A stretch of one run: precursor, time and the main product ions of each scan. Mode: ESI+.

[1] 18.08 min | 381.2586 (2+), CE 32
184.0730 | 1.000
371.7563 | 0.556
235.0267 | 0.338
100.1118 | 0.302
211.1961 | 0.261
635.1288 | 0.253
148.8127 | 0.231
255.4390 | 0.229
620.8866 | 0.219
530.1355 | 0.217
328.6901 | 0.217
68.2093 | 0.191

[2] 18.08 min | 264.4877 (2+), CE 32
227.4512 | 1.000
234.4593 | 0.455
236.4570 | 0.393
227.9520 | 0.320
220.4439 | 0.218
243.4640 | 0.192
236.9561 | 0.172
146.9742 | 0.172
234.9613 | 0.151
289.9170 | 0.135
229.4487 | 0.117
74.9376 | 0.098
96.9377 | 0.098
218.4452 | 0.095
210.8819 | 0.085
128.9637 | 0.078
57.9348 | 0.073
220.9438 | 0.071

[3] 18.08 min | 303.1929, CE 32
274.9052 | 1.000
218.8898 | 0.811
216.8746 | 0.589
244.8915 | 0.558
200.8784 | 0.517
256.8915 | 0.384
275.8537 | 0.282
288.9712 | 0.250
257.8429 | 0.245
232.8970 | 0.243
217.8821 | 0.218
230.8774 | 0.209
199.8743 | 0.203
271.1540 | 0.173
226.8802 | 0.169
202.8829 | 0.162
67.9355 | 0.159
185.8778 | 0.141

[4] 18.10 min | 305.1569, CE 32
305.1577 | 1.000
220.8838 | 0.609
218.8681 | 0.475
202.8734 | 0.388
201.8654 | 0.171
219.8746 | 0.168
290.9625 | 0.168
67.9351 | 0.145
203.8794 | 0.128
234.8996 | 0.091
51.9403 | 0.085
242.9057 | 0.079
216.8909 | 0.066
221.8846 | 0.064
230.8676 | 0.052
84.9378 | 0.045
217.8564 | 0.040
102.9483 | 0.034

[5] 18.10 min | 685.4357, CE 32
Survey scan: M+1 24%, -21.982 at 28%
685.4332 | 1.000
184.0725 | 0.034
317.2078 | 0.031
634.2547 | 0.012

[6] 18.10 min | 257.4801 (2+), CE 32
210.9719 | 1.000
180.9613 | 0.782
196.9551 | 0.600
218.8813 | 0.402
217.8829 | 0.394
194.9763 | 0.377
125.0274 | 0.376
224.9880 | 0.356
202.8865 | 0.351
80.9479 | 0.246
219.8798 | 0.219
227.4546 | 0.213
203.8849 | 0.200
199.8750 | 0.156
166.9449 | 0.155
197.9581 | 0.126
243.0005 | 0.119
216.8898 | 0.117

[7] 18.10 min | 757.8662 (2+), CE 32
184.0733 | 1.000
598.8954 | 0.365
757.8616 | 0.305
612.9049 | 0.210
594.8982 | 0.127
916.8395 | 0.117
596.8936 | 0.103
439.9149 | 0.101
599.8867 | 0.087
405.8751 | 0.084
374.7292 | 0.079
291.8077 | 0.064
435.9246 | 0.064
453.9292 | 0.061
755.8736 | 0.061
124.9997 | 0.058
372.7107 | 0.049
303.8059 | 0.048

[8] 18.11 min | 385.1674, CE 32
385.1646 | 1.000
100.1116 | 0.613
181.0722 | 0.592
262.8841 | 0.578
266.9840 | 0.529
189.0075 | 0.497
80.9477 | 0.455
365.4043 | 0.379
163.0604 | 0.352
311.2947 | 0.328
299.0611 | 0.310
365.8983 | 0.288
197.0127 | 0.278
249.0487 | 0.270
335.8911 | 0.268
344.8322 | 0.234

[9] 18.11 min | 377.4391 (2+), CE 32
349.4073 | 1.000
349.9100 | 0.574
340.4021 | 0.389
358.4121 | 0.306
356.4202 | 0.287
278.9433 | 0.252
316.9570 | 0.213
296.9549 | 0.209
328.3993 | 0.167
260.9312 | 0.163
340.9002 | 0.163
348.9165 | 0.161
328.9019 | 0.158
314.9637 | 0.132
202.8741 | 0.131
302.8056 | 0.130
358.9124 | 0.128
325.3828 | 0.120

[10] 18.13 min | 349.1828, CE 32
349.1828 | 1.000
272.9814 | 0.081
320.9614 | 0.065
302.9454 | 0.055
218.8904 | 0.051
200.8789 | 0.049
216.8724 | 0.039
80.9481 | 0.016
139.0159 | 0.013
217.8747 | 0.010
64.9771 | 0.009
199.8730 | 0.009
284.9382 | 0.008
250.9726 | 0.008
241.0994 | 0.007
82.9440 | 0.007
196.9730 | 0.006
69.0699 | 0.006

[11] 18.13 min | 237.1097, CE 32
108.9593 | 1.000
223.0637 | 0.760
106.9436 | 0.500
71.0494 | 0.216
222.9528 | 0.196
191.0213 | 0.162
207.0691 | 0.152
73.0468 | 0.136
150.9912 | 0.132
126.9691 | 0.129
209.0337 | 0.127
148.9733 | 0.113
94.9424 | 0.110
76.9322 | 0.109
204.9998 | 0.105
107.0511 | 0.093
122.9736 | 0.092
120.9576 | 0.090

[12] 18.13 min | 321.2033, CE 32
321.2080 | 1.000
306.9405 | 0.707
206.8890 | 0.704
222.8834 | 0.521
204.8722 | 0.437
188.8789 | 0.304
220.8686 | 0.238
221.8794 | 0.163
232.8678 | 0.129
205.8799 | 0.126
70.9418 | 0.125
203.8680 | 0.124
307.9422 | 0.116
84.9374 | 0.113
288.9316 | 0.111
292.9560 | 0.097
189.8860 | 0.096
218.8765 | 0.095

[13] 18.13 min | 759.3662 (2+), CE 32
184.0735 | 1.000
125.0000 | 0.054
598.8907 | 0.043
185.0765 | 0.039

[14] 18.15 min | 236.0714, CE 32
107.9617 | 1.000
174.0063 | 0.797
125.9713 | 0.412
176.0228 | 0.324
108.9595 | 0.195
83.9301 | 0.186
175.9974 | 0.182
51.9403 | 0.182
130.9428 | 0.176
106.9636 | 0.167
127.9682 | 0.163
193.9989 | 0.154
189.9566 | 0.145
119.9513 | 0.129
208.0475 | 0.127
105.0336 | 0.127
207.9671 | 0.117
106.9434 | 0.114

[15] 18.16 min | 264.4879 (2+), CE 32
227.4514 | 1.000
236.4568 | 0.453
234.4596 | 0.439
227.9520 | 0.349
220.4435 | 0.214
146.9742 | 0.179
243.4660 | 0.159
234.9607 | 0.150
289.9190 | 0.145
236.9541 | 0.130
229.4491 | 0.115
209.8772 | 0.096
96.9376 | 0.090
210.8794 | 0.083
128.9644 | 0.076
226.9566 | 0.074
74.9374 | 0.072
218.4476 | 0.066

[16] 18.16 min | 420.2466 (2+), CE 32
478.3285 | 1.000
86.0964 | 0.484
184.0731 | 0.447
479.3303 | 0.218
163.0151 | 0.190
362.1665 | 0.165
149.0599 | 0.164
302.7916 | 0.144
125.0002 | 0.138
71.0854 | 0.109
80.9477 | 0.108
363.1679 | 0.098
155.9626 | 0.096
420.2435 | 0.095
149.0234 | 0.091
169.9765 | 0.073
90.9763 | 0.070
107.0486 | 0.069

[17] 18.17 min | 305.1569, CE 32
305.1578 | 1.000
220.8838 | 0.588
218.8681 | 0.458
202.8733 | 0.388
201.8656 | 0.166
219.8740 | 0.165
290.9628 | 0.160
67.9350 | 0.139
203.8799 | 0.126
234.8988 | 0.097
242.9052 | 0.079
51.9402 | 0.074
216.8904 | 0.074
221.8831 | 0.058
84.9378 | 0.046
230.8680 | 0.046
217.8568 | 0.039
232.8845 | 0.038

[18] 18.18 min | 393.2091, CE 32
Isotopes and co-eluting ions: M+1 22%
393.2067 | 1.000
149.0592 | 0.023
266.9818 | 0.021
80.9480 | 0.016

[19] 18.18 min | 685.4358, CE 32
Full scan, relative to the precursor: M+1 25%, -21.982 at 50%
685.4334 | 1.000
184.0717 | 0.025
317.2097 | 0.020
50.0796 | 0.014

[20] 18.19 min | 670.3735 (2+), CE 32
264.2678 | 1.000
204.0858 | 0.594
126.0548 | 0.430
186.0762 | 0.374
138.0552 | 0.356
279.0041 | 0.279
144.0658 | 0.250
279.9987 | 0.221
576.5681 | 0.181
265.2723 | 0.179
168.0661 | 0.165
975.6039 | 0.151
332.0295 | 0.116
260.0098 | 0.114
333.0263 | 0.112
900.6669 | 0.111
252.2735 | 0.100
381.0296 | 0.094

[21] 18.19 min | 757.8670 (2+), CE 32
184.0735 | 1.000
125.0000 | 0.044

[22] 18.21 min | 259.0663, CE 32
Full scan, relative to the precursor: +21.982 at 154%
245.0508 | 1.000
215.0403 | 0.978
185.0293 | 0.316
218.8661 | 0.184
219.8749 | 0.167
197.0301 | 0.147
167.0191 | 0.107
227.0513 | 0.096
201.8638 | 0.082
201.0252 | 0.063
67.9352 | 0.062
213.0276 | 0.062
183.0157 | 0.059
231.0388 | 0.057
220.8828 | 0.046
170.1188 | 0.045
203.8819 | 0.040
199.0590 | 0.034

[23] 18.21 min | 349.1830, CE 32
349.1833 | 1.000
272.9825 | 0.068
320.9586 | 0.068
302.9481 | 0.055
200.8794 | 0.052
218.8913 | 0.049
216.8730 | 0.045
139.0164 | 0.019
217.8817 | 0.010
64.9779 | 0.008
215.0191 | 0.008
199.8725 | 0.008
57.9351 | 0.008
140.9353 | 0.008
90.9757 | 0.008
73.9148 | 0.007

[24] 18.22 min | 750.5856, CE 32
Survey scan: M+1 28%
750.5862 | 1.000
203.0518 | 0.010
588.5349 | 0.009
184.0753 | 0.009
570.5258 | 0.007

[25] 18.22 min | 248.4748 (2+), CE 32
227.4518 | 1.000
188.0228 | 0.443
159.0652 | 0.351
236.4569 | 0.297
147.9906 | 0.280
220.4434 | 0.272
146.9750 | 0.261
227.9521 | 0.258
233.1543 | 0.251
236.9582 | 0.234
189.0069 | 0.225
289.9193 | 0.204
234.0330 | 0.203
229.4510 | 0.165
116.9837 | 0.161
220.9452 | 0.160
99.0443 | 0.152
217.0127 | 0.144

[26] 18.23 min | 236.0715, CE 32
107.9615 | 1.000
174.0062 | 0.810
176.0233 | 0.350
125.9714 | 0.302
175.9984 | 0.232
108.9593 | 0.192
127.9688 | 0.177
51.9406 | 0.167
207.9670 | 0.166
106.9639 | 0.166
83.9302 | 0.141
130.9442 | 0.134
193.9994 | 0.134
189.9577 | 0.132
105.0342 | 0.119
221.9549 | 0.117
208.0487 | 0.113
119.9509 | 0.101

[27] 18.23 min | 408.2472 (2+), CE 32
478.3288 | 1.000
338.1646 | 0.536
86.0965 | 0.486
184.0720 | 0.267
163.0167 | 0.206
479.3320 | 0.198
125.0005 | 0.144
190.0042 | 0.137
337.1675 | 0.133
189.0064 | 0.117
502.3212 | 0.115
339.1683 | 0.108
419.2587 | 0.103
240.0537 | 0.092
225.0454 | 0.066
259.0710 | 0.062
67.4864 | 0.052
226.0441 | 0.049

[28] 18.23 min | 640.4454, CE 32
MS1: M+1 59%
184.0265 | 1.000
338.1982 | 0.736
212.0575 | 0.688
198.0425 | 0.647
196.0284 | 0.645
214.0372 | 0.628
202.0371 | 0.612
210.0447 | 0.605
226.0747 | 0.596
140.0020 | 0.505
154.0163 | 0.499
200.0212 | 0.447
237.0782 | 0.386
181.0547 | 0.371
216.0548 | 0.344
223.1020 | 0.337
282.1360 | 0.332
240.0906 | 0.323

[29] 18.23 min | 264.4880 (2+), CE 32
227.4515 | 1.000
236.4568 | 0.467
234.4594 | 0.449
227.9519 | 0.301
220.4444 | 0.239
243.4659 | 0.178
146.9745 | 0.165
234.9597 | 0.162
289.9186 | 0.157
82.0651 | 0.136
236.9552 | 0.114
229.4507 | 0.110
218.4474 | 0.087
128.9633 | 0.086
96.9377 | 0.082
220.9432 | 0.072
74.9376 | 0.068
209.8784 | 0.060

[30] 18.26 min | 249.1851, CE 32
249.1860 | 1.000
233.1534 | 0.094
146.9750 | 0.027
147.9911 | 0.023
227.9527 | 0.023
235.0178 | 0.020
189.0073 | 0.019
96.9381 | 0.016
115.0754 | 0.016
217.0046 | 0.014
236.9589 | 0.014
201.8652 | 0.013
163.0417 | 0.013
145.9676 | 0.013
105.0352 | 0.012
208.8813 | 0.010
209.8759 | 0.010
202.9871 | 0.010

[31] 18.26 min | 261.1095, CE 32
220.8798 | 1.000
247.0526 | 0.415
202.8692 | 0.374
67.9349 | 0.277
218.8683 | 0.256
219.8770 | 0.244
102.9483 | 0.241
217.0399 | 0.241
84.9375 | 0.188
51.9402 | 0.159
133.9744 | 0.149
74.0966 | 0.143

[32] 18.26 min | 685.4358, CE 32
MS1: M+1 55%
685.4333 | 1.000
317.2095 | 0.026
184.0742 | 0.022
299.1801 | 0.010

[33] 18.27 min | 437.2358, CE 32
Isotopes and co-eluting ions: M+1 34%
437.2355 | 1.000
203.8821 | 0.025
423.9236 | 0.020
202.8707 | 0.019
78.9212 | 0.018
137.1346 | 0.017
303.1269 | 0.016

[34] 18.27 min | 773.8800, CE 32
184.0735 | 1.000
86.0966 | 0.078
125.0001 | 0.067
439.9207 | 0.041
302.8024 | 0.025

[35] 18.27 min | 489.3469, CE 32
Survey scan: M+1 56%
453.3705 | 1.000
80.9480 | 0.965
489.3539 | 0.780
90.9766 | 0.673
295.2234 | 0.509
216.9206 | 0.466
217.9694 | 0.450
215.7798 | 0.441
269.2646 | 0.396
58.0811 | 0.378

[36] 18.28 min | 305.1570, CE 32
305.1575 | 1.000
220.8838 | 0.591
218.8679 | 0.462
202.8733 | 0.383
290.9624 | 0.172
219.8746 | 0.165
201.8658 | 0.154
67.9350 | 0.130
203.8798 | 0.122
234.8999 | 0.095
51.9402 | 0.092
242.9046 | 0.078
216.8905 | 0.064
221.8860 | 0.055
230.8659 | 0.050
84.9376 | 0.049
217.8582 | 0.048
102.9483 | 0.033

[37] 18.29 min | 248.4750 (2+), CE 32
227.4521 | 1.000
188.0231 | 0.477
159.0655 | 0.434
236.4577 | 0.394
227.9544 | 0.377
220.4443 | 0.331
147.9905 | 0.326
146.9743 | 0.325
234.0279 | 0.283
289.9156 | 0.261
233.1523 | 0.249
229.4499 | 0.240
189.0078 | 0.228
96.9377 | 0.190
236.9582 | 0.132
99.0434 | 0.130
220.9478 | 0.128
128.9627 | 0.123

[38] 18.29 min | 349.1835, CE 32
349.1832 | 1.000
320.9588 | 0.083
272.9822 | 0.076
200.8794 | 0.053
302.9472 | 0.048
218.8914 | 0.046
216.8733 | 0.038
139.0155 | 0.015
64.9778 | 0.011
80.9480 | 0.011
196.9761 | 0.010
217.8783 | 0.009
220.8833 | 0.009
302.8136 | 0.008
199.8704 | 0.008
228.8734 | 0.008
232.9015 | 0.007
57.9348 | 0.007

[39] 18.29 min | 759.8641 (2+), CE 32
184.0735 | 1.000
185.0767 | 0.141
598.8910 | 0.096
124.9999 | 0.055
439.9151 | 0.038
599.8936 | 0.032
759.8729 | 0.026
757.8646 | 0.025
596.8997 | 0.021

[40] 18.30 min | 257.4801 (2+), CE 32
210.9721 | 1.000
180.9611 | 0.718
196.9559 | 0.581
202.8842 | 0.452
194.9772 | 0.420
218.8831 | 0.412
125.0265 | 0.410
217.8860 | 0.358
224.9900 | 0.304
80.9480 | 0.234
227.4557 | 0.176
203.8825 | 0.175
243.0015 | 0.159
182.9414 | 0.156
166.9478 | 0.133
67.9349 | 0.122
51.9400 | 0.118
216.8859 | 0.117

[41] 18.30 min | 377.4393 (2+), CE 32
349.4076 | 1.000
349.9088 | 0.426
340.3991 | 0.332
296.9503 | 0.276
356.4178 | 0.244
358.4176 | 0.228
328.4041 | 0.182
316.9618 | 0.177
340.9047 | 0.171
278.9442 | 0.168
347.4116 | 0.167
356.9161 | 0.166
348.9152 | 0.160
328.9074 | 0.150
337.4050 | 0.148
202.8743 | 0.126
90.9777 | 0.116
310.9678 | 0.110

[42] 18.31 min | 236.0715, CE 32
107.9617 | 1.000
174.0061 | 0.740
176.0231 | 0.375
125.9717 | 0.328
108.9590 | 0.192
83.9299 | 0.191
175.9983 | 0.185
221.9556 | 0.166
130.9437 | 0.165
106.9640 | 0.145
207.9693 | 0.138
127.9685 | 0.137
51.9404 | 0.133
208.0480 | 0.131
105.0340 | 0.121
80.9480 | 0.117
119.9514 | 0.104
190.0388 | 0.101

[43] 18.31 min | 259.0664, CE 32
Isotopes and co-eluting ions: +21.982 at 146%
245.0511 | 1.000
215.0402 | 0.956
185.0295 | 0.300
218.8676 | 0.209
219.8766 | 0.186
197.0310 | 0.119
167.0203 | 0.091
201.8656 | 0.090
227.0505 | 0.087
201.0243 | 0.068
67.9351 | 0.062
213.0269 | 0.060
231.0374 | 0.056
183.0157 | 0.049
220.8839 | 0.047
203.8828 | 0.043
51.9403 | 0.041
83.9297 | 0.033

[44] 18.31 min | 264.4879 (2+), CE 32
227.4516 | 1.000
234.4591 | 0.464
236.4569 | 0.442
227.9522 | 0.353
220.4442 | 0.225
243.4641 | 0.199
146.9746 | 0.187
236.9565 | 0.158
289.9205 | 0.144
234.9607 | 0.143
229.4480 | 0.132
128.9636 | 0.090
96.9381 | 0.089
74.9377 | 0.084
209.8784 | 0.079
210.8770 | 0.074
218.4477 | 0.063
241.8639 | 0.062

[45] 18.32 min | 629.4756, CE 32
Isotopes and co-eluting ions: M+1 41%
629.4722 | 1.000
597.4511 | 0.431
331.1845 | 0.072
69.9371 | 0.030

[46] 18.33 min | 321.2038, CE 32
321.2071 | 1.000
306.9406 | 0.736
206.8885 | 0.713
222.8827 | 0.596
204.8728 | 0.512
188.8789 | 0.296
220.8722 | 0.226
218.8877 | 0.203
203.8716 | 0.165
221.8810 | 0.156
292.9528 | 0.149
232.8669 | 0.140
205.8797 | 0.140
202.8816 | 0.138
288.9317 | 0.125
84.9380 | 0.118
72.9371 | 0.107
307.9409 | 0.105

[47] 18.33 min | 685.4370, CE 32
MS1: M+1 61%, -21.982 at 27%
685.4335 | 1.000
317.2090 | 0.022
184.0766 | 0.021

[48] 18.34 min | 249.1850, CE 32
249.1862 | 1.000
233.1527 | 0.088
227.9524 | 0.033
189.0093 | 0.029
147.9909 | 0.026
96.9381 | 0.024
146.9747 | 0.021
217.0101 | 0.016
115.0756 | 0.015
203.8816 | 0.014
161.0981 | 0.013
193.9931 | 0.012
116.9835 | 0.011
152.9885 | 0.010
241.8612 | 0.009
62.9818 | 0.009
219.1421 | 0.009
203.0268 | 0.009

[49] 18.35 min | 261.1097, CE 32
220.8812 | 1.000
247.0510 | 0.498
218.8679 | 0.431
202.8685 | 0.405
217.0379 | 0.390
219.8774 | 0.322
67.9352 | 0.256
84.9380 | 0.192
51.9402 | 0.179
102.9484 | 0.178
133.9760 | 0.174
201.8679 | 0.159

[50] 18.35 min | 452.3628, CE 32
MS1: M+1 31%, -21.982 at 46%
452.3638 | 1.000
186.0642 | 0.065
202.8748 | 0.051
203.8800 | 0.041
275.9403 | 0.037
289.9179 | 0.029
201.8689 | 0.028
321.8199 | 0.027
218.8697 | 0.027
301.7889 | 0.027
219.8705 | 0.026
220.8865 | 0.025
184.0697 | 0.024
170.0323 | 0.019
112.0921 | 0.019

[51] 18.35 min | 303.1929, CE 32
274.9055 | 1.000
218.8905 | 0.961
216.8733 | 0.833
244.8894 | 0.691
200.8785 | 0.566
232.8945 | 0.336
230.8775 | 0.322
275.8551 | 0.309
256.8915 | 0.301
199.8726 | 0.299
217.8828 | 0.291
201.8844 | 0.285
288.9694 | 0.277
202.8846 | 0.254
226.8806 | 0.253
260.8868 | 0.212
257.8418 | 0.193
80.9478 | 0.178

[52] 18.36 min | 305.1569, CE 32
305.1578 | 1.000
220.8838 | 0.636
218.8679 | 0.463
202.8730 | 0.423
290.9615 | 0.177
201.8653 | 0.175
219.8750 | 0.163
67.9350 | 0.158
203.8795 | 0.130
234.8995 | 0.107
51.9403 | 0.088
242.9047 | 0.081
216.8903 | 0.065
221.8840 | 0.052
230.8661 | 0.052
84.9376 | 0.050
217.8585 | 0.045
232.8839 | 0.038

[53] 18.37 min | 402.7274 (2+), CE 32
283.2645 | 1.000
184.0739 | 0.708
386.2634 | 0.428
81.0702 | 0.334
67.0543 | 0.307
520.1651 | 0.299
79.0539 | 0.287
266.2809 | 0.269
95.0856 | 0.265
384.1669 | 0.252
93.0710 | 0.211
383.1665 | 0.210
364.2521 | 0.203
100.1125 | 0.203
218.8662 | 0.201
229.9376 | 0.193
105.0700 | 0.174
630.8449 | 0.174

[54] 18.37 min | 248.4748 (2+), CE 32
227.4514 | 1.000
159.0649 | 0.507
188.0220 | 0.497
236.4584 | 0.407
220.4441 | 0.346
146.9738 | 0.296
147.9906 | 0.294
234.0292 | 0.277
227.9526 | 0.271
233.1526 | 0.249
220.0427 | 0.211
289.9199 | 0.185
186.0055 | 0.183
96.9372 | 0.163
229.4496 | 0.146
128.9639 | 0.140
193.9942 | 0.136
189.0082 | 0.135

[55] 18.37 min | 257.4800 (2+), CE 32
210.9733 | 1.000
180.9611 | 0.700
196.9558 | 0.693
202.8855 | 0.533
194.9767 | 0.403
224.9914 | 0.393
217.8863 | 0.383
218.8830 | 0.375
125.0268 | 0.318
166.9456 | 0.205
227.4542 | 0.194
219.8836 | 0.184
242.9981 | 0.160
67.9354 | 0.152
199.8728 | 0.152
214.9655 | 0.150
220.8877 | 0.150
236.4586 | 0.131

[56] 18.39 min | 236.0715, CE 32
107.9617 | 1.000
174.0060 | 0.773
176.0226 | 0.375
108.9592 | 0.328
125.9715 | 0.302
51.9401 | 0.230
175.9971 | 0.205
130.9435 | 0.170
106.9634 | 0.169
119.9509 | 0.163
105.0337 | 0.158
83.9298 | 0.157
189.9571 | 0.155
221.9548 | 0.150
127.9681 | 0.149
106.9437 | 0.144
193.9989 | 0.138
208.0468 | 0.133

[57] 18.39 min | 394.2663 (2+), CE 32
184.0737 | 1.000
384.7593 | 0.465
385.7596 | 0.320
349.4104 | 0.279
86.0968 | 0.268
385.2631 | 0.213
377.7953 | 0.212
293.1484 | 0.152
104.1076 | 0.141
490.3464 | 0.120
349.9099 | 0.120
259.0013 | 0.114
81.1443 | 0.098

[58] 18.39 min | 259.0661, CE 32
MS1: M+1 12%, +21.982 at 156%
215.0402 | 1.000
245.0505 | 0.997
185.0298 | 0.295
219.8757 | 0.209
218.8687 | 0.204
197.0296 | 0.151
167.0190 | 0.111
227.0515 | 0.105
201.8640 | 0.087
201.0253 | 0.075
183.0163 | 0.073
67.9350 | 0.069
220.8825 | 0.064
203.8825 | 0.062
213.0276 | 0.056
51.9403 | 0.048
170.1174 | 0.045
231.0350 | 0.042

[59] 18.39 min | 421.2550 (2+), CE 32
478.3295 | 1.000
86.0965 | 0.448
184.0737 | 0.406
364.1809 | 0.232
479.3327 | 0.194
163.0150 | 0.179
419.2538 | 0.105
528.3376 | 0.103
124.9996 | 0.096
155.9616 | 0.081
174.9905 | 0.068
189.0060 | 0.068
478.4855 | 0.066
214.0395 | 0.062
190.0031 | 0.058
363.1803 | 0.052
175.9890 | 0.051
140.9845 | 0.050

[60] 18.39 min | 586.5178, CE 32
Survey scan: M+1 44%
586.5184 | 1.000
65.1644 | 0.038
215.1833 | 0.016
372.5843 | 0.014
55.6946 | 0.013

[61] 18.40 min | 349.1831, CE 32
349.1826 | 1.000
320.9597 | 0.075
272.9818 | 0.070
302.9458 | 0.057
200.8796 | 0.056
216.8732 | 0.052
218.8910 | 0.044
139.0158 | 0.017
201.8826 | 0.013
228.8738 | 0.009
64.9783 | 0.009
199.8728 | 0.008
217.8786 | 0.008
82.9445 | 0.008
214.8917 | 0.007
91.8989 | 0.007

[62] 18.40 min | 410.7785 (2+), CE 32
184.0734 | 1.000
385.7605 | 0.427
385.2605 | 0.225
386.2609 | 0.195
293.1518 | 0.150
86.0964 | 0.120
394.7663 | 0.109
259.0016 | 0.105
294.1587 | 0.095
384.7489 | 0.068
401.7725 | 0.062
124.9998 | 0.057
524.2814 | 0.055
395.2620 | 0.045
185.0767 | 0.044
264.2705 | 0.043
279.1390 | 0.042
57.0701 | 0.040

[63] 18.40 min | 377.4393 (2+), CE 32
349.4078 | 1.000
349.9077 | 0.509
340.4025 | 0.309
358.4126 | 0.259
328.3990 | 0.252
296.9532 | 0.240
356.4176 | 0.215
348.9137 | 0.174
278.9429 | 0.161
340.9038 | 0.154
328.9025 | 0.139
316.9579 | 0.131
260.9309 | 0.120
90.9765 | 0.111
202.8755 | 0.109
321.3807 | 0.106
358.9140 | 0.105
356.9191 | 0.096

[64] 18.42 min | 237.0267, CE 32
108.9593 | 1.000
223.0636 | 0.712
106.9438 | 0.494
71.0491 | 0.227
191.0195 | 0.202
73.0468 | 0.165
222.9537 | 0.156
209.0342 | 0.147
207.0687 | 0.146
122.9755 | 0.129
126.9699 | 0.121
150.9898 | 0.113
148.9712 | 0.112
205.0025 | 0.112
76.9329 | 0.111
120.9579 | 0.103
94.9426 | 0.103
161.0098 | 0.087

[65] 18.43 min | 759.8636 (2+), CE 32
184.0734 | 1.000
598.8892 | 0.438
439.9161 | 0.153
599.8943 | 0.136
185.0767 | 0.126
757.8628 | 0.111
596.8955 | 0.085
124.9996 | 0.061
146.9826 | 0.058
453.9247 | 0.051
584.8945 | 0.049
405.8717 | 0.045
435.9164 | 0.040
759.8556 | 0.039
612.8895 | 0.039
600.8841 | 0.038
437.9172 | 0.037
440.9137 | 0.037

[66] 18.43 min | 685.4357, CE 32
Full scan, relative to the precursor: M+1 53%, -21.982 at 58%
685.4334 | 1.000
184.0730 | 0.020
317.2093 | 0.014
323.1283 | 0.011
673.5877 | 0.011

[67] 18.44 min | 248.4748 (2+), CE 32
227.4514 | 1.000
188.0225 | 0.677
159.0658 | 0.614
227.9512 | 0.477
146.9749 | 0.399
236.4578 | 0.396
220.4442 | 0.339
234.0306 | 0.309
233.1527 | 0.268
96.9378 | 0.239
229.4475 | 0.229
147.9901 | 0.227
289.9194 | 0.206
189.0061 | 0.201
220.9453 | 0.188
235.0259 | 0.187
234.4601 | 0.187
302.7849 | 0.185

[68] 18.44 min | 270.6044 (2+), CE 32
200.8965 | 1.000
214.9138 | 0.812
216.8882 | 0.641
218.8893 | 0.620
199.8891 | 0.539
228.9402 | 0.520
198.8805 | 0.457
224.9492 | 0.453
217.8920 | 0.384
242.9637 | 0.358
110.9573 | 0.339
201.8944 | 0.312
223.9542 | 0.215
140.9854 | 0.210
177.0210 | 0.207
108.9415 | 0.205
321.0042 | 0.200
229.9397 | 0.186

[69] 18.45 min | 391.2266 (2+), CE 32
149.0235 | 1.000
282.9376 | 0.387
300.9467 | 0.323
376.9227 | 0.312
167.0343 | 0.171
229.9383 | 0.157
71.0858 | 0.136
144.9959 | 0.132
293.3030 | 0.130
498.1544 | 0.125
57.0703 | 0.120
228.9421 | 0.093
266.9844 | 0.083
271.1048 | 0.080
497.1577 | 0.072
155.9623 | 0.070
69.0704 | 0.070
67.0546 | 0.070

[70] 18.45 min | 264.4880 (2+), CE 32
227.4515 | 1.000
234.4596 | 0.469
236.4569 | 0.424
227.9518 | 0.360
220.4439 | 0.239
146.9751 | 0.220
243.4644 | 0.196
234.9590 | 0.176
236.9567 | 0.161
289.9184 | 0.149
229.4480 | 0.105
128.9637 | 0.099
96.9378 | 0.097
220.9447 | 0.075
210.8804 | 0.070
241.8606 | 0.069
74.9378 | 0.069
243.9668 | 0.061

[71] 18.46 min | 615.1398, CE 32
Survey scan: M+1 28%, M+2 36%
615.1359 | 1.000
328.2946 | 0.091
371.1642 | 0.084
81.0703 | 0.081

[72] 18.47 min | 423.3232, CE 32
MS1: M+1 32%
423.3244 | 1.000
80.9480 | 0.019
383.1684 | 0.012
382.1687 | 0.008
86.0957 | 0.008
184.0724 | 0.007

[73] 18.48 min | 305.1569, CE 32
305.1580 | 1.000
220.8839 | 0.598
218.8680 | 0.458
202.8734 | 0.384
290.9632 | 0.182
219.8750 | 0.161
201.8656 | 0.149
67.9350 | 0.140
203.8800 | 0.119
234.8997 | 0.101
242.9046 | 0.090
51.9403 | 0.084
216.8898 | 0.066
221.8847 | 0.058
230.8664 | 0.051
84.9375 | 0.045
217.8569 | 0.044
277.8524 | 0.041

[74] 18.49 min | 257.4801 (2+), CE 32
210.9720 | 1.000
161.1326 | 0.997
147.1171 | 0.887
180.9610 | 0.804
196.9565 | 0.784
135.1168 | 0.637
175.1478 | 0.606
202.8866 | 0.535
109.1008 | 0.533
149.1330 | 0.471
95.0851 | 0.463
125.0259 | 0.416
194.9766 | 0.416
121.1011 | 0.362
218.8816 | 0.334
224.9876 | 0.315
133.1013 | 0.309
201.1635 | 0.269

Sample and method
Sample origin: Homo sapiens
MS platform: Thermo Q Exactive HF-X Orbitrap
Study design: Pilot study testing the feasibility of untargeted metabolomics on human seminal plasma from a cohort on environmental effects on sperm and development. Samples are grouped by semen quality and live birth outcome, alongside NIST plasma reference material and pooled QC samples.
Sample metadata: clinical group: normal semen quality; material: seminal plasma; birth outcome: Not-live birth; seminal quality: NSQ
Study: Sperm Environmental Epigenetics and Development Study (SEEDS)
